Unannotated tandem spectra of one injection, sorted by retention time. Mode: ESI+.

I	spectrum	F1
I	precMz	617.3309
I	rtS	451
> 617.331 100
> 615.435 24
> 614.434 17
> 613.423 7
> 575.164 8
> 537.376 8
> 514.392 6
> 498.390 9
> 497.380 8
> 473.339 6
> 471.152 6
> 459.417 6
> 426.343 13
> 405.251 6
> 392.369 9
> 364.180 7
> 361.219 7
> 335.226 7
> 319.188 9
> 317.170 17
> 310.015 6
> 294.269 7
> 265.139 6
> 247.151 7
> 243.123 7
> 240.085 7
> 239.082 6
> 224.098 6
> 201.153 6
> 179.141 7
> 174.052 7
> 168.089 6
> 148.923 6
> 142.936 15
> 129.011 6
> 77.041 7
//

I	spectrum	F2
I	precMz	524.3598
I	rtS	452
> 524.361 100
> 522.385 1
> 522.343 1
> 521.382 1
> 507.864 1
> 495.567 1
> 484.363 1
> 483.351 1
> 463.085 1
> 449.332 1
> 428.311 1
> 377.228 1
> 341.771 1
> 292.328 1
> 252.940 1
> 243.172 1
> 214.167 1
> 142.938 2
> 135.120 1
> 123.981 1
//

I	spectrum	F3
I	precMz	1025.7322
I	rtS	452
> 1025.732 100
> 1023.705 1
> 1022.565 1
> 1021.751 2
> 804.779 1
> 723.438 1
> 709.408 1
> 656.380 1
> 640.490 1
> 583.444 1
> 574.811 1
> 559.400 1
> 545.388 1
> 543.349 2
> 533.372 2
> 524.352 1
> 515.308 1
> 514.311 1
> 505.343 2
> 501.322 1
> 488.351 1
> 455.351 1
> 437.296 2
> 429.089 1
> 420.145 1
> 416.172 1
> 383.222 1
> 367.199 1
> 353.767 1
> 305.178 1
> 243.902 1
> 237.090 1
> 223.146 1
> 223.099 1
> 221.140 1
> 219.042 1
//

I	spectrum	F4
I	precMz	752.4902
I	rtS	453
> 752.488 100
> 750.908 2
> 750.645 2
> 750.503 7
> 750.411 37
> 749.519 7
> 749.408 56
> 749.001 2
> 748.949 3
> 729.002 2
> 715.476 2
> 711.442 2
> 617.330 2
> 616.241 2
> 591.420 3
> 575.789 2
> 505.344 3
> 484.111 2
> 462.333 2
> 459.818 2
> 454.300 2
> 422.326 2
> 417.337 2
> 353.303 3
> 351.206 3
> 333.205 2
> 304.265 2
> 267.161 3
> 251.100 2
> 250.124 2
> 219.107 3
> 203.149 2
> 155.098 2
> 149.095 2
> 123.040 2
> 75.992 2
//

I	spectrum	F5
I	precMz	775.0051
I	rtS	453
> 775.003 100
> 773.085 10
> 772.506 21
> 771.973 10
> 771.531 32
> 759.455 11
> 753.002 11
> 745.073 11
> 709.500 12
> 707.376 16
> 706.380 27
> 705.383 35
> 691.488 14
> 635.436 11
> 551.396 13
> 505.346 11
> 473.300 13
> 472.258 10
> 449.322 14
> 438.262 10
> 397.324 10
> 353.305 13
> 335.183 14
> 321.128 10
> 295.163 11
> 289.225 10
> 273.197 11
> 272.199 10
> 243.188 10
> 235.131 12
> 231.199 10
> 195.108 11
> 184.073 17
> 173.182 11
> 169.044 10
> 133.099 10
//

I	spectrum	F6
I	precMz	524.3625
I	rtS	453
> 524.362 100
> 522.379 1
> 521.377 1
> 484.346 1
> 385.156 1
> 311.211 1
> 269.170 1
> 142.937 1
//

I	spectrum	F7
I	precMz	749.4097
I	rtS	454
> 749.410 100
> 747.522 30
> 746.488 4
> 731.477 3
> 702.447 3
> 630.461 7
> 629.520 3
> 629.461 11
> 629.383 2
> 621.600 3
> 607.443 3
> 602.815 3
> 585.434 2
> 579.384 3
> 555.333 3
> 507.357 3
> 506.356 2
> 505.349 3
> 464.240 3
> 437.260 3
> 437.197 3
> 419.229 3
> 417.224 2
> 391.213 4
> 379.323 3
> 379.173 2
> 331.173 3
> 281.092 2
> 277.855 2
> 267.159 2
> 267.117 3
> 265.100 3
> 239.086 3
> 225.109 3
> 221.149 2
> 220.954 2
//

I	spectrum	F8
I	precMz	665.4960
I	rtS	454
> 665.496 100
> 663.866 5
> 663.457 16
> 663.367 12
> 662.940 7
> 662.466 14
> 662.363 13
> 661.340 7
> 647.472 5
> 642.778 7
> 609.935 5
> 578.374 5
> 549.379 7
> 547.370 11
> 543.425 5
> 523.366 5
> 514.334 5
> 411.311 6
> 409.254 14
> 370.687 5
> 354.230 12
> 353.229 29
> 340.945 5
> 313.285 6
> 310.331 5
> 298.250 5
> 268.130 5
> 267.158 7
> 241.121 5
> 234.072 5
> 232.217 5
> 189.130 5
> 165.104 6
> 153.099 5
> 135.123 6
> 104.060 5
//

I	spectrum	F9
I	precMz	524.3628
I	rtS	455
> 524.362 100
> 522.389 1
> 521.386 1
> 485.359 1
> 163.115 1
//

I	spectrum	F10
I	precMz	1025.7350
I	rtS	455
> 1025.734 100
> 1023.759 1
> 1023.644 1
> 1021.725 1
> 748.481 1
> 716.696 1
> 692.721 1
> 679.488 1
> 648.473 1
> 605.419 1
> 561.377 1
> 545.382 1
> 539.326 1
> 534.392 1
> 533.428 1
> 533.380 1
> 532.371 1
> 531.363 1
> 531.274 1
> 523.302 1
> 508.349 1
> 505.351 2
> 487.346 1
> 459.309 1
> 431.239 1
> 413.261 1
> 409.261 1
> 403.185 1
> 380.332 1
> 249.115 1
> 216.932 1
> 163.137 1
> 125.097 1
> 84.082 1
> 45.906 1
//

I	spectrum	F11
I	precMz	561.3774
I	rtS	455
> 561.374 100
> 559.439 6
> 559.386 20
> 559.319 5
> 558.403 6
> 541.420 5
> 524.869 12
> 524.535 5
> 524.359 9
> 519.393 5
> 500.186 6
> 445.318 5
> 440.668 5
> 416.260 6
> 404.264 6
> 336.222 5
> 316.071 5
> 314.272 5
> 308.183 5
> 307.184 6
> 307.139 5
> 305.137 18
> 277.136 7
> 263.265 5
> 263.159 9
> 255.124 5
> 249.169 5
> 249.113 13
> 235.123 5
> 233.120 5
> 223.126 5
> 220.797 5
> 219.090 5
> 197.077 5
> 191.011 6
> 119.058 6
//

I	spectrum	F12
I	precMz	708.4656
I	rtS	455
> 708.464 100
> 706.474 4
> 706.462 6
> 706.391 9
> 705.567 2
> 705.500 7
> 705.480 7
> 705.458 5
> 705.386 21
> 704.492 4
> 693.873 1
> 677.440 2
> 637.471 1
> 613.417 1
> 507.370 1
> 475.336 1
> 453.258 1
> 449.316 1
> 436.304 1
> 421.216 2
> 393.249 1
> 385.226 2
> 380.286 1
> 365.131 2
> 306.143 2
> 305.138 2
> 267.170 1
> 225.100 1
> 210.122 2
> 179.110 1
> 166.089 1
> 165.076 1
> 160.862 1
> 131.049 1
> 126.955 1
> 123.040 1
//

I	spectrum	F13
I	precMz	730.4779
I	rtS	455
> 730.478 100
> 728.718 5
> 728.654 10
> 728.565 12
> 728.495 49
> 727.961 8
> 727.559 5
> 727.534 9
> 727.487 8
> 726.934 7
> 726.530 5
> 709.453 6
> 700.436 5
> 698.500 5
> 665.497 10
> 661.355 5
> 654.457 4
> 649.471 5
> 647.477 6
> 633.320 5
> 539.640 5
> 503.371 5
> 484.379 5
> 472.250 5
> 431.271 6
> 346.159 5
> 333.209 7
> 329.182 5
> 267.158 6
> 249.116 7
> 229.151 5
> 227.124 6
> 211.149 6
> 200.114 5
> 180.120 5
> 102.974 5
//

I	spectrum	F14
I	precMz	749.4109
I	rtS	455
> 749.411 100
> 747.520 49
> 746.506 6
> 730.448 5
> 717.031 5
> 716.877 4
> 692.517 4
> 675.433 4
> 649.420 5
> 631.456 8
> 630.459 5
> 629.459 18
> 597.340 4
> 562.394 5
> 561.383 7
> 507.395 4
> 493.281 4
> 493.230 5
> 450.211 4
> 419.229 5
> 415.287 4
> 397.266 4
> 331.182 6
> 312.225 4
> 287.145 5
> 267.118 5
> 255.220 4
> 237.075 4
> 223.105 4
> 205.121 4
> 204.092 4
> 197.988 4
> 165.050 4
> 149.059 4
> 142.938 8
> 123.045 4
//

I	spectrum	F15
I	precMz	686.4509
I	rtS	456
> 686.448 100
> 684.951 2
> 684.455 3
> 684.389 1
> 684.059 1
> 683.939 1
> 683.479 3
> 682.915 1
> 671.453 1
> 621.901 1
> 559.372 1
> 533.385 1
> 505.351 2
> 463.280 1
> 433.219 1
> 389.227 2
> 386.234 1
> 385.231 2
> 380.770 1
> 361.240 2
> 360.225 1
> 334.208 1
> 333.178 1
> 309.091 1
> 301.141 1
> 219.134 1
> 211.096 1
> 209.083 1
> 159.119 1
> 123.106 1
> 119.095 1
//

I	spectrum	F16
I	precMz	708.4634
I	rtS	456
> 708.462 100
> 706.481 8
> 706.380 11
> 705.494 13
> 705.445 13
> 705.381 20
> 704.772 2
> 704.502 7
> 696.487 2
> 691.689 2
> 644.413 2
> 586.425 2
> 549.373 2
> 524.360 3
> 513.603 2
> 495.372 2
> 452.373 2
> 451.219 3
> 449.331 3
> 401.230 3
> 377.242 2
> 366.143 3
> 365.141 8
> 359.252 2
> 335.153 2
> 323.150 3
> 317.195 3
> 289.144 2
> 267.159 3
> 265.107 2
> 251.127 3
> 209.113 2
> 207.104 3
> 177.099 2
> 123.080 2
//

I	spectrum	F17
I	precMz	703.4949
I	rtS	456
> 703.493 100
> 701.475 21
> 700.950 5
> 700.475 8
> 699.988 6
> 671.420 5
> 595.494 4
> 585.426 9
> 533.398 4
> 531.383 7
> 521.383 4
> 501.329 4
> 449.223 4
> 447.081 4
> 446.345 4
> 421.245 5
> 419.231 11
> 402.236 5
> 401.232 18
> 393.187 7
> 378.218 6
> 365.135 8
> 364.203 5
> 321.787 4
> 312.116 5
> 305.129 5
> 272.271 5
> 267.170 7
> 263.139 5
> 261.262 4
> 261.162 5
> 235.101 4
> 229.030 4
> 196.056 4
> 145.102 5
> 138.889 5
//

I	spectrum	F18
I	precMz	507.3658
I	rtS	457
> 507.367 69
> 505.349 100
> 505.250 7
> 504.763 7
> 470.341 7
> 465.360 7
> 464.364 8
> 451.295 8
> 448.297 9
> 447.295 7
> 439.340 7
> 436.286 7
> 410.258 7
> 391.306 7
> 381.150 9
> 380.316 10
> 378.190 8
> 321.056 8
> 313.268 7
> 253.953 7
> 251.119 10
> 249.194 9
> 249.108 8
> 237.075 6
> 205.122 7
> 187.964 7
> 187.147 8
> 178.166 8
> 177.087 9
> 173.096 10
> 159.116 7
> 148.082 11
> 147.084 8
> 136.084 6
> 115.056 8
> 102.061 11
//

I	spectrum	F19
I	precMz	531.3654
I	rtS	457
> 531.364 100
> 529.402 10
> 528.380 7
> 503.370 7
> 495.332 8
> 483.363 8
> 473.334 8
> 464.323 8
> 461.320 9
> 424.320 8
> 413.299 8
> 404.259 8
> 400.100 8
> 386.354 7
> 383.330 8
> 362.210 7
> 353.229 7
> 332.222 7
> 319.210 7
> 310.302 7
> 301.141 8
> 291.108 8
> 285.158 7
> 279.149 7
> 278.153 7
> 263.123 7
> 261.124 7
> 251.125 8
> 216.089 8
> 198.136 7
> 195.099 9
> 189.089 8
> 169.049 8
> 157.101 8
> 131.090 7
> 123.040 10
//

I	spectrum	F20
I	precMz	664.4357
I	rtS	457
> 664.436 100
> 662.468 3
> 661.917 1
> 661.474 4
> 660.477 1
> 657.067 1
> 620.439 1
> 619.417 1
> 601.422 1
> 549.354 1
> 545.386 1
> 530.979 1
> 491.370 1
> 466.265 1
> 446.542 1
> 409.254 1
> 407.254 1
> 393.332 1
> 387.245 1
> 387.163 1
> 353.227 2
> 349.241 1
> 317.218 1
> 305.810 1
> 235.165 1
> 198.900 1
> 155.106 1
> 134.064 1
> 117.081 1
//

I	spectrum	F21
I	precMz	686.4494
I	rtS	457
> 686.448 100
> 684.520 5
> 684.461 3
> 683.859 2
> 683.478 7
> 682.466 2
> 664.099 2
> 655.315 2
> 654.928 2
> 645.906 2
> 642.897 2
> 632.988 2
> 619.426 3
> 554.451 2
> 533.379 2
> 459.301 2
> 446.315 2
> 431.229 2
> 427.204 2
> 415.269 2
> 409.234 2
> 386.237 2
> 379.246 2
> 376.235 2
> 365.129 2
> 358.186 2
> 329.213 2
> 289.140 2
> 284.148 2
> 221.146 2
> 167.959 2
> 165.083 2
> 111.064 2
//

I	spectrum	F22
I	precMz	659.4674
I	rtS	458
> 659.467 100
> 657.963 6
> 657.439 5
> 656.460 7
> 627.452 5
> 617.451 7
> 605.815 6
> 587.566 4
> 579.434 4
> 577.349 4
> 524.374 7
> 496.540 6
> 492.380 5
> 375.198 4
> 365.125 4
> 361.226 6
> 359.215 5
> 357.156 4
> 345.228 4
> 336.385 4
> 325.113 4
> 317.166 5
> 316.164 4
> 315.160 4
> 289.123 5
> 239.222 5
> 239.127 6
> 235.091 4
> 234.105 4
> 234.074 4
> 214.114 5
> 200.947 4
> 192.119 4
> 141.015 5
> 137.120 4
> 95.046 4
//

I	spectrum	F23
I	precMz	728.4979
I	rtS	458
> 728.497 100
> 726.578 4
> 726.517 7
> 726.477 4
> 725.513 12
> 724.472 6
> 715.970 4
> 711.603 4
> 664.936 7
> 664.429 7
> 659.469 4
> 659.457 4
> 659.438 4
> 642.914 6
> 642.415 5
> 637.428 4
> 600.950 4
> 591.235 3
> 560.347 4
> 544.328 4
> 524.365 4
> 477.331 4
> 475.322 3
> 456.880 4
> 420.242 6
> 394.191 4
> 387.241 7
> 365.141 4
> 355.152 3
> 351.219 4
> 227.133 4
> 219.080 4
> 195.057 4
> 173.069 3
> 150.063 4
> 149.095 3
//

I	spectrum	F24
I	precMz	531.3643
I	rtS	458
> 531.363 100
> 529.473 5
> 529.401 14
> 528.540 5
> 522.782 5
> 519.808 6
> 513.345 6
> 473.364 9
> 459.310 5
> 446.315 5
> 435.302 10
> 417.322 5
> 415.279 5
> 413.299 5
> 382.902 7
> 343.250 6
> 331.215 6
> 318.301 5
> 301.185 6
> 277.154 5
> 277.109 6
> 275.836 5
> 248.115 5
> 247.092 5
> 242.159 5
> 233.111 5
> 229.148 5
> 227.201 5
> 223.060 5
> 204.117 5
> 203.107 5
> 192.185 5
> 183.080 6
> 142.080 5
> 138.091 5
> 47.052 5
//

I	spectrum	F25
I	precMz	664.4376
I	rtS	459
> 664.440 100
> 662.676 2
> 662.475 5
> 662.443 5
> 661.471 7
> 661.346 1
> 661.265 1
> 647.446 2
> 627.416 2
> 623.393 1
> 604.395 1
> 602.402 1
> 597.405 1
> 593.405 2
> 569.840 1
> 493.337 1
> 442.878 1
> 409.304 1
> 369.226 1
> 367.219 1
> 365.138 1
> 351.223 1
> 291.173 1
> 269.258 1
> 267.170 1
> 238.882 1
> 226.950 1
> 223.135 1
> 172.098 1
> 158.971 2
> 137.063 1
//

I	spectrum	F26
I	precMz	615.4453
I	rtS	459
> 615.445 100
> 613.412 10
> 611.409 5
> 583.516 4
> 558.359 4
> 549.365 8
> 529.350 5
> 518.789 5
> 503.351 5
> 473.374 8
> 463.270 5
> 415.278 10
> 362.176 5
> 361.195 4
> 347.213 8
> 334.153 4
> 319.182 9
> 317.166 4
> 315.152 6
> 305.255 4
> 301.801 6
> 277.153 4
> 263.078 4
> 259.050 5
> 215.105 5
> 211.094 4
> 200.841 6
> 200.100 5
> 183.062 5
> 182.108 5
> 177.093 5
> 151.091 5
> 139.032 5
> 128.071 4
> 107.084 5
> 105.068 7
//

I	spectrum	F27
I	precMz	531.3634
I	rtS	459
> 531.364 100
> 529.388 30
> 529.351 16
> 528.397 22
> 489.222 11
> 488.382 11
> 466.343 12
> 465.369 11
> 434.316 9
> 418.292 10
> 417.297 11
> 403.316 10
> 394.318 10
> 393.375 11
> 393.308 17
> 343.317 11
> 313.111 10
> 304.168 14
> 269.137 11
> 269.065 14
> 250.143 11
> 233.111 10
> 227.127 12
> 219.225 11
> 209.136 10
> 206.054 10
> 205.115 10
> 203.056 9
> 193.190 11
> 181.095 10
> 171.119 11
> 156.148 9
> 119.086 9
> 117.068 9
> 105.067 14
> 102.122 9
//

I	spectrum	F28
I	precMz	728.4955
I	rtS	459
> 728.496 100
> 726.488 5
> 725.546 5
> 725.487 7
> 724.527 5
> 724.205 4
> 693.472 4
> 665.496 5
> 664.440 7
> 657.463 3
> 642.919 7
> 642.428 6
> 620.915 7
> 594.432 3
> 557.838 4
> 538.393 4
> 531.856 4
> 524.348 4
> 472.297 4
> 405.295 4
> 399.257 4
> 383.364 4
> 365.151 5
> 329.243 6
> 323.148 4
> 294.170 3
> 273.178 4
> 269.186 3
> 261.137 4
> 241.096 3
> 238.906 4
> 233.123 4
> 228.142 4
> 208.134 3
> 191.148 4
> 141.056 3
//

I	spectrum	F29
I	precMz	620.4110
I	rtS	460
> 620.412 100
> 618.629 1
> 618.437 5
> 617.434 7
> 613.712 1
> 611.920 1
> 583.367 1
> 551.382 1
> 551.253 1
> 534.869 1
> 507.367 1
> 474.088 1
> 463.340 1
> 429.288 1
> 416.284 1
> 415.284 2
> 394.293 1
> 363.224 1
> 361.192 1
> 348.220 1
> 347.209 1
> 343.229 1
> 338.244 1
> 335.182 1
> 313.273 1
> 291.199 1
> 288.165 1
> 240.282 1
> 209.157 1
> 184.074 1
> 177.135 1
//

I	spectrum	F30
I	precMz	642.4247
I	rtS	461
> 642.426 100
> 640.443 7
> 639.451 5
> 639.441 9
> 605.415 2
> 584.403 2
> 577.456 2
> 574.386 2
> 573.370 3
> 560.975 2
> 555.408 2
> 508.990 2
> 489.292 2
> 487.315 2
> 485.366 2
> 467.396 2
> 451.342 2
> 434.888 2
> 434.345 2
> 421.234 2
> 401.226 2
> 375.203 3
> 353.228 2
> 348.219 2
> 347.221 3
> 345.196 2
> 344.189 3
> 320.154 4
> 318.177 4
> 317.174 26
> 263.126 2
> 262.139 2
> 261.118 3
> 227.172 2
> 210.055 2
> 197.152 2
//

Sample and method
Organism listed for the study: Homo sapiens
Mass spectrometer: maXis
Study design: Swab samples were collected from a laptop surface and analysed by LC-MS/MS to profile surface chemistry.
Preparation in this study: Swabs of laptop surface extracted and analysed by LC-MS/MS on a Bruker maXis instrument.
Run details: setting: laptop surface; material: laptop surface swab
Data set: laptop v3
